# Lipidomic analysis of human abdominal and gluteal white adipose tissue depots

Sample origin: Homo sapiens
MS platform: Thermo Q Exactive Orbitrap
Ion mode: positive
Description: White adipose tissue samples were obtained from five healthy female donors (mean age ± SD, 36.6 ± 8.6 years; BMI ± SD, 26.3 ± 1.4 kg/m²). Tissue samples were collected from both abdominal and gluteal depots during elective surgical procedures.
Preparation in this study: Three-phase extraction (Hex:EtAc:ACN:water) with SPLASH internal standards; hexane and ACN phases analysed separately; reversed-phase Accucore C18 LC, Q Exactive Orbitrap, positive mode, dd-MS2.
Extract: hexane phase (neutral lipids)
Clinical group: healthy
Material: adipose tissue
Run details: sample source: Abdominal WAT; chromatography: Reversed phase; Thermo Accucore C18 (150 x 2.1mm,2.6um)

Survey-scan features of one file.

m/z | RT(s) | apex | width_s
728.589 | 359 | 5.2e5 | 56
414.183 | 359 | 1.1e5 | 515
404.301 | 359 | 7.4e4 | 40
285.243 | 359 | 7.2e4 | 29
546.401 | 359 | 6.7e4 | 72
363.253 | 359 | 6.7e4 | 56
507.139 | 359 | 6.6e4 | 35
491.112 | 359 | 6.2e4 | 21
304.896 | 359 | 6.2e4 | 27
359.372 | 359 | 5.8e4 | 27
888.765 | 359 | 5.7e4 | 35
476.330 | 361 | 1.5e6 | 59
459.303 | 361 | 9.5e5 | 59
338.342 | 361 | 7.8e5 | 11
684.562 | 361 | 4.1e5 | 56
371.102 | 361 | 1.2e5 | 62
538.146 | 361 | 8.7e4 | 21
580.417 | 361 | 7.8e4 | 56
818.649 | 361 | 7.8e4 | 32
504.361 | 364 | 1.4e6 | 56
702.214 | 364 | 8.5e5 | 13
497.259 | 364 | 1.6e5 | 37
519.360 | 364 | 1.4e5 | 59
390.322 | 364 | 6.6e4 | 16
627.540 | 364 | 5.8e4 | 21
481.285 | 367 | 5.1e5 | 59
490.346 | 367 | 1.4e5 | 43
736.610 | 367 | 6.4e4 | 19
374.063 | 367 | 5.7e4 | 19
640.536 | 369 | 4.2e5 | 51
680.482 | 369 | 8.2e4 | 141
322.186 | 369 | 6.3e4 | 61
457.272 | 372 | 5.3e5 | 51
454.463 | 372 | 9.1e4 | 29
437.436 | 372 | 8.5e4 | 19
698.594 | 372 | 7.1e4 | 21
274.274 | 372 | 6.4e4 | 56
645.467 | 372 | 6.1e4 | 19
476.353 | 375 | 3.1e5 | 11
354.301 | 375 | 2.9e5 | 13
359.205 | 375 | 9.2e4 | 291
464.374 | 377 | 1.4e6 | 48
376.315 | 377 | 4.7e5 | 16
751.622 | 377 | 2.3e5 | 27
565.405 | 380 | 4.6e5 | 11
596.510 | 380 | 3.7e5 | 53
801.553 | 380 | 2.2e5 | 13
293.175 | 380 | 9.2e4 | 58
683.367 | 380 | 8.2e4 | 64
253.180 | 380 | 7.3e4 | 27
432.301 | 383 | 3.6e5 | 11
324.327 | 383 | 1.4e5 | 56
661.466 | 383 | 8.5e4 | 24
546.437 | 383 | 8.3e4 | 67
906.845 | 383 | 6.5e4 | 74
615.488 | 383 | 6.4e4 | 24
514.878 | 383 | 5.8e4 | 21
552.484 | 385 | 3.7e5 | 53
656.510 | 385 | 1.2e5 | 32
552.393 | 385 | 8.3e4 | 35
371.327 | 385 | 7.4e4 | 91
443.833 | 385 | 7.3e4 | 61
453.862 | 385 | 7.3e4 | 269
298.246 | 385 | 7.2e4 | 45
412.854 | 385 | 6.0e4 | 24
423.327 | 388 | 3.4e5 | 11
551.394 | 388 | 1.0e5 | 16
373.900 | 388 | 9.6e4 | 425
453.326 | 388 | 9.0e4 | 331
450.337 | 391 | 8.6e5 | 11
472.319 | 391 | 5.0e5 | 11
326.342 | 391 | 3.2e5 | 59
407.314 | 391 | 8.6e4 | 43
300.217 | 391 | 7.7e4 | 131
768.707 | 391 | 6.8e4 | 43
508.458 | 393 | 3.4e5 | 53
716.531 | 393 | 7.3e4 | 19
554.443 | 396 | 2.4e5 | 11
422.342 | 396 | 1.3e5 | 11
879.746 | 396 | 8.9e4 | 74
504.860 | 396 | 7.6e4 | 35
363.172 | 396 | 5.9e4 | 24
447.384 | 399 | 2.7e5 | 11
365.278 | 399 | 1.0e5 | 56
266.173 | 401 | 2.1e5 | 66
294.241 | 401 | 1.2e5 | 155
400.416 | 404 | 1.1e5 | 29
338.342 | 407 | 8.2e5 | 13
362.226 | 407 | 6.2e5 | 425
317.886 | 407 | 1.3e5 | 623
659.288 | 407 | 1.2e5 | 64
257.100 | 407 | 1.1e5 | 235
259.133 | 407 | 1.0e5 | 293
399.348 | 407 | 6.3e4 | 35
504.390 | 407 | 6.2e4 | 56
478.390 | 409 | 1.0e6 | 69
471.288 | 409 | 3.2e5 | 32
460.364 | 409 | 1.3e5 | 134
253.180 | 409 | 1.1e5 | 40
283.227 | 409 | 6.4e4 | 19
